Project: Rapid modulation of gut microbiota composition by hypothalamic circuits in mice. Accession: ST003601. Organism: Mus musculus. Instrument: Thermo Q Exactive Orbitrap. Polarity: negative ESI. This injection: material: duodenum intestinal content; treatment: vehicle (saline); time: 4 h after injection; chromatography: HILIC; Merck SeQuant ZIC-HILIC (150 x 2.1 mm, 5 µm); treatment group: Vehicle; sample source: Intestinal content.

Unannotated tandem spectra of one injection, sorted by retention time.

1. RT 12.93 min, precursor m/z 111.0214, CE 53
m/z	76.0241	78.9595	91.9867	91.9917	111.0215
rel. int.	15	100	19	89	30

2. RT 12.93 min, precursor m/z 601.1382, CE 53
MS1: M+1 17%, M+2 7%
m/z	78.9594	91.9923	96.9708	272.8596	513.3961	601.1465
rel. int.	100	17	8	3	5	5

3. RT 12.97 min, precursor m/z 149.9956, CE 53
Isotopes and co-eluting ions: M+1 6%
m/z	50.5785	51.2381	64.5363	75.5798	76.1004	91.9930	149.9959
rel. int.	47	60	52	51	59	100	96

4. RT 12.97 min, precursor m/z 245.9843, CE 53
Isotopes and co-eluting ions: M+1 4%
m/z	61.9107	61.9884	91.9924	155.1194
rel. int.	2	100	8	3

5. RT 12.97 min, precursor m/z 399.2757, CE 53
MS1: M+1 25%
m/z	69.0920	84.0296	91.9912	155.1997	225.9806	378.1700
rel. int.	55	56	100	50	61	60

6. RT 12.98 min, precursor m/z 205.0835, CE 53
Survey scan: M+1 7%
m/z	74.0250	91.9889	131.0477	205.0838
rel. int.	100	57	77	47

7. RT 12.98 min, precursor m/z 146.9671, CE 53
m/z	61.9884	62.2890	91.9914	112.5116	132.0582
rel. int.	100	8	34	8	8

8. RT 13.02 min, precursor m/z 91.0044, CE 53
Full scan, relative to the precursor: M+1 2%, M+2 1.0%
m/z	54.6959	70.0518	72.4338	86.7156
rel. int.	82	79	86	100

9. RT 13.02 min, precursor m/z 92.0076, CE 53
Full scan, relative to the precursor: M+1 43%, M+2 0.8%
m/z	54.1085	54.7157
rel. int.	93	100

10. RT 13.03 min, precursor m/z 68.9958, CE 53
m/z	61.1593	63.5748	63.9636	63.9956
rel. int.	94	100	100	99

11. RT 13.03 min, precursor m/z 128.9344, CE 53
m/z	84.9436	91.9878	91.9929
rel. int.	100	28	24

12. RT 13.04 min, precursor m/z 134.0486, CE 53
m/z	71.0138	72.0175	107.0378	116.0089	134.0487
rel. int.	32	50	40	78	100

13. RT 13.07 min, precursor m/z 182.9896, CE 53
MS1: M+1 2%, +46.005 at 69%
m/z	68.9959	112.9871
rel. int.	100	26

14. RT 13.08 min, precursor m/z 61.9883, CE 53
m/z	61.9884
rel. int.	100

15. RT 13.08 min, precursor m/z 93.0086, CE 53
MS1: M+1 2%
m/z	64.7932	65.0146	69.8627	81.8583
rel. int.	89	90	100	87

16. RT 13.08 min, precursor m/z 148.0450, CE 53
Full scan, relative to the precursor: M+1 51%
m/z	55.3569	57.3393	64.7849	91.9890	95.7949	146.4444
rel. int.	75	71	71	75	78	100

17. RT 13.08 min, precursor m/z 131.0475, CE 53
m/z	50.3194	74.0251
rel. int.	70	100

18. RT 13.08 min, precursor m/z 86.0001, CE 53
m/z	67.6602	69.8658	86.0002
rel. int.	15	17	100

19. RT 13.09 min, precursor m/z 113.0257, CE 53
m/z	68.9959	85.0303
rel. int.	100	1

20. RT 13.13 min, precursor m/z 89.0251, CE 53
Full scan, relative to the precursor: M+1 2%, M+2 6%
m/z	53.8668	58.8265	69.9292	70.6145	71.0142	89.0251
rel. int.	2	2	2	2	4	100

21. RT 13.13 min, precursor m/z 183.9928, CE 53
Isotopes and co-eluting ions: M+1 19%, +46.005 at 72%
m/z	68.9959	69.9992	75.0426	113.9913	150.0441
rel. int.	100	61	12	18	10

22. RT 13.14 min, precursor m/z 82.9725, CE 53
m/z	55.1980	57.5153
rel. int.	100	82

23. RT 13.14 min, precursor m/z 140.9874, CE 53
m/z	52.8815	55.5502	77.1041	77.2953	109.9062	126.0869	138.3080
rel. int.	69	67	87	100	82	80	86

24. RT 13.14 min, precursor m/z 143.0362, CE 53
m/z	51.4924	60.3450	78.9594	91.9932	96.9707	123.2147
rel. int.	5	5	100	6	20	5

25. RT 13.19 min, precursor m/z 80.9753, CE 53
m/z	75.8265
rel. int.	100

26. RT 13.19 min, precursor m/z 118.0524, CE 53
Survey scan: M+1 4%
m/z	53.5599	60.4678	69.6336	72.0093	74.0249	78.4151	118.0525
rel. int.	14	19	19	54	100	19	27

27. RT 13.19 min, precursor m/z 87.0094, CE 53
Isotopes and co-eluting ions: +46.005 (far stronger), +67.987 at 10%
m/z	56.1409	57.9375	59.1009	60.6870	66.8296	67.2162	67.5225	87.0096
rel. int.	29	35	36	34	43	36	34	100

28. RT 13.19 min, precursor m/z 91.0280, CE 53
m/z	59.8586	62.4086	62.6798	63.5267	73.1042
rel. int.	93	71	93	78	100

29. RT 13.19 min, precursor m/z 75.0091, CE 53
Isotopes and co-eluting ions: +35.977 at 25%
m/z	52.2531	55.6738	75.0092
rel. int.	8	7	100

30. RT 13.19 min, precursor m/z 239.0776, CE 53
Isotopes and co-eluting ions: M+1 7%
m/z	73.9677	78.9598	91.9898	102.0745	120.0921
rel. int.	46	100	84	48	45

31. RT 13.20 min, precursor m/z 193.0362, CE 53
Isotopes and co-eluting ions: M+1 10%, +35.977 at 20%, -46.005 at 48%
m/z	54.7177	61.4602	72.7991	91.9931	96.3165	128.9668	142.0317
rel. int.	58	66	58	100	75	69	66

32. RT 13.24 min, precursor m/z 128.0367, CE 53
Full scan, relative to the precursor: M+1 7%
m/z	61.0753	82.0190	91.9899	128.0370
rel. int.	8	9	9	100

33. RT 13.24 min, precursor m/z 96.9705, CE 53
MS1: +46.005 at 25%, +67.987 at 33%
m/z	78.9594	79.9576	96.9707
rel. int.	100	1	8

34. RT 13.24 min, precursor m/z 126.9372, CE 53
m/z	50.5361	64.2442	73.7168	78.6034	82.9464	106.4736	108.7269
rel. int.	12	13	12	13	100	15	17

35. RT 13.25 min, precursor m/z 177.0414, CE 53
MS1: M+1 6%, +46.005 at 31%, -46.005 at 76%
m/z	59.0302	64.9687	78.9597	82.9930	86.0962	91.9907
rel. int.	65	59	90	70	62	100

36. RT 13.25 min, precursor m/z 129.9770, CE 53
m/z	59.0184	61.9882	91.9884	91.9933	111.9879
rel. int.	8	100	12	13	10

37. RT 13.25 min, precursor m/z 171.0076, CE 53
m/z	67.9631	78.9593	82.0181	84.0934	91.9928
rel. int.	8	100	9	8	17

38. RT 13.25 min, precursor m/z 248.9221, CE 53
m/z	61.9886	91.9891	91.9939	99.9272
rel. int.	38	45	45	100

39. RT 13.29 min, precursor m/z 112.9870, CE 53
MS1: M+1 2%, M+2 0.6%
m/z	58.0976	64.2410	68.9958	112.9873
rel. int.	1	1	100	4

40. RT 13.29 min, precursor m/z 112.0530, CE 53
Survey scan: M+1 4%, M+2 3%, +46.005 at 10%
m/z	50.0883	51.5121	85.2237	91.9920	112.0531
rel. int.	3	3	4	6	100

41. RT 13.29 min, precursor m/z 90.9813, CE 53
m/z	75.2313
rel. int.	100

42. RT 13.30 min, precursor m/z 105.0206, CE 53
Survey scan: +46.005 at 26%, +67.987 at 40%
m/z	59.0138	72.4641	91.9913	105.0200
rel. int.	100	12	11	15

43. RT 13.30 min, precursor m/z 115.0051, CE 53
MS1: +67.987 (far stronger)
m/z	55.0188	89.0679	91.9902	96.9865
rel. int.	66	77	100	77

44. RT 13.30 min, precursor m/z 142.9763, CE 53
m/z	54.7883	78.9595	79.7651	91.9926	96.9707	103.6541	103.7838	115.3958	135.5816
rel. int.	8	100	8	18	27	8	8	8	9

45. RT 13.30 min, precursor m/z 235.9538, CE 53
m/z	56.9478	61.9884	112.1421	148.8192
rel. int.	8	100	8	11

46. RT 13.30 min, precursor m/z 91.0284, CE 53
m/z	52.8188	54.7192	56.4212	82.2967
rel. int.	87	94	100	100

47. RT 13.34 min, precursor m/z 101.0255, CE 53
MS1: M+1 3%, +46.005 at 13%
m/z	59.0139	73.0300	90.0856	91.9907	101.0256
rel. int.	53	44	29	100	58

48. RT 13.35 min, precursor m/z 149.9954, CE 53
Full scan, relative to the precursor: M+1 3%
m/z	53.1856	54.5855	61.7216	131.9929	139.5990	149.9963
rel. int.	55	58	60	76	79	100

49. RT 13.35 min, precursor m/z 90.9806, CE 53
m/z	54.8168	68.3600	71.9476	76.9014	83.2670	87.0583
rel. int.	62	79	75	66	100	74

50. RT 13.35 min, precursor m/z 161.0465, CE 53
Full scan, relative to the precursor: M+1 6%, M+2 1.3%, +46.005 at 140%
m/z	53.6214	54.6156	54.6824	77.9308	82.8039	90.3508
rel. int.	75	83	90	87	89	100

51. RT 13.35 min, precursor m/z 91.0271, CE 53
m/z	50.4422	56.0846	60.2671	89.4604
rel. int.	82	93	86	100

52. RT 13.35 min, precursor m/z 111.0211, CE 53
m/z	63.8018	78.9596	81.6949	87.2028	111.0215
rel. int.	20	100	21	31	76

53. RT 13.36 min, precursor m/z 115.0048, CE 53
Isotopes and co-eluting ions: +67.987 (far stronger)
m/z	50.9587	51.0554	58.0764	66.9654	70.9962	73.9196	76.0847	79.0024	80.9779	85.1223	88.0530	94.0639	99.0147	100.0610
rel. int.	65	63	81	79	95	68	86	86	94	78	95	93	100	86

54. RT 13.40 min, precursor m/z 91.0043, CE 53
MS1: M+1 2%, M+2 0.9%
m/z	50.0325	50.9756	51.9766	57.9601	58.9542	59.0224	59.9795	68.0338	68.9744	70.0644	71.0347	72.9573	77.8845	78.8763	79.0288	80.8947	82.0552
rel. int.	64	71	72	60	83	80	84	73	81	81	76	77	74	100	96	73	100

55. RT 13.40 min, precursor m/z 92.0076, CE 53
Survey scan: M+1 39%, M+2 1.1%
m/z	58.1634
rel. int.	100

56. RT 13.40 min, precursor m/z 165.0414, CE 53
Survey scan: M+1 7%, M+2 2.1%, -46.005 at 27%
m/z	59.0137	75.0093	91.9923	165.0428
rel. int.	35	100	55	58

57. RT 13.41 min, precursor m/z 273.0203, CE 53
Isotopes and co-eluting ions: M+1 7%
m/z	68.9959	89.0253	91.9908	112.9871	249.7907
rel. int.	100	39	56	42	14

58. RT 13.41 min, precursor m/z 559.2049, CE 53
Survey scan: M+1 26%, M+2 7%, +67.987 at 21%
m/z	61.8901	78.9594	91.9910	134.8795	168.0444	180.2056	180.2223	242.0808	302.1027	433.2213
rel. int.	3	100	9	2	6	3	3	9	9	3

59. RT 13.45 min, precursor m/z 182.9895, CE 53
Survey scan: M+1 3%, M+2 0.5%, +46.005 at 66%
m/z	68.9958	112.9871
rel. int.	100	24

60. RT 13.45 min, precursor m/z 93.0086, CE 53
m/z	54.3969	65.0150	73.0256	82.5029	82.9480
rel. int.	84	81	83	100	92

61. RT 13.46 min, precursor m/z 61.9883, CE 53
m/z	61.9884
rel. int.	100

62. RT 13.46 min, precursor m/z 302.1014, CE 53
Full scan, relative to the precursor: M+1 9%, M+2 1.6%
m/z	60.9386	78.9595	80.9639	200.0378	244.0851
rel. int.	6	100	36	7	13

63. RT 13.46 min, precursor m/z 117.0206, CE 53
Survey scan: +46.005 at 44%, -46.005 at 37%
m/z	73.0297	74.0287	83.9617	117.0207
rel. int.	100	11	12	26

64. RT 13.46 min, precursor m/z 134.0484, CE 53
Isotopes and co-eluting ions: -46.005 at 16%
m/z	72.0174	92.0265	107.0377	116.0085	134.0486
rel. int.	32	27	33	45	100

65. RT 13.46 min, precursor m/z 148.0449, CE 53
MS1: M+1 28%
m/z	51.1889	51.7861	58.5267	75.2530	91.9885	91.9946	117.5096	118.8407	129.3923	145.3154
rel. int.	27	27	29	29	100	66	37	39	37	33

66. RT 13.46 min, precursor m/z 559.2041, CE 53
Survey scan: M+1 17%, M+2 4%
m/z	56.9427	78.9595	91.9907	159.8402	369.4382
rel. int.	5	100	14	7	6

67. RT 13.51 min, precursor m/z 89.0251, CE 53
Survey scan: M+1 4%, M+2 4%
m/z	54.8643	71.0140	72.5194	87.0096	89.0252
rel. int.	1	4	2	2	100

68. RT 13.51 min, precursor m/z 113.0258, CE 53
m/z	61.0157	68.9959	72.0844	91.9934
rel. int.	2	100	2	2

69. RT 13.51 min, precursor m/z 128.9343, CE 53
m/z	52.0291	77.9425	84.9437	91.9905
rel. int.	35	38	100	91

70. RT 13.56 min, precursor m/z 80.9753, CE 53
m/z	63.3540	71.6577	76.9491
rel. int.	74	71	100

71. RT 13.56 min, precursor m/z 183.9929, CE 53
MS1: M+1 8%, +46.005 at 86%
m/z	68.9959	69.9991	91.9916	113.9906	137.9748
rel. int.	100	61	25	27	13

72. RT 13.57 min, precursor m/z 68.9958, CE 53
m/z	57.4644
rel. int.	100

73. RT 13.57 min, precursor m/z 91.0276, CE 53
m/z	51.2808	56.6214	60.0395	65.5905	65.8575	82.6297	89.1897
rel. int.	77	87	88	85	85	88	100

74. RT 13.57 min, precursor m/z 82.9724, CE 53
m/z	67.0649	72.9502
rel. int.	95	100
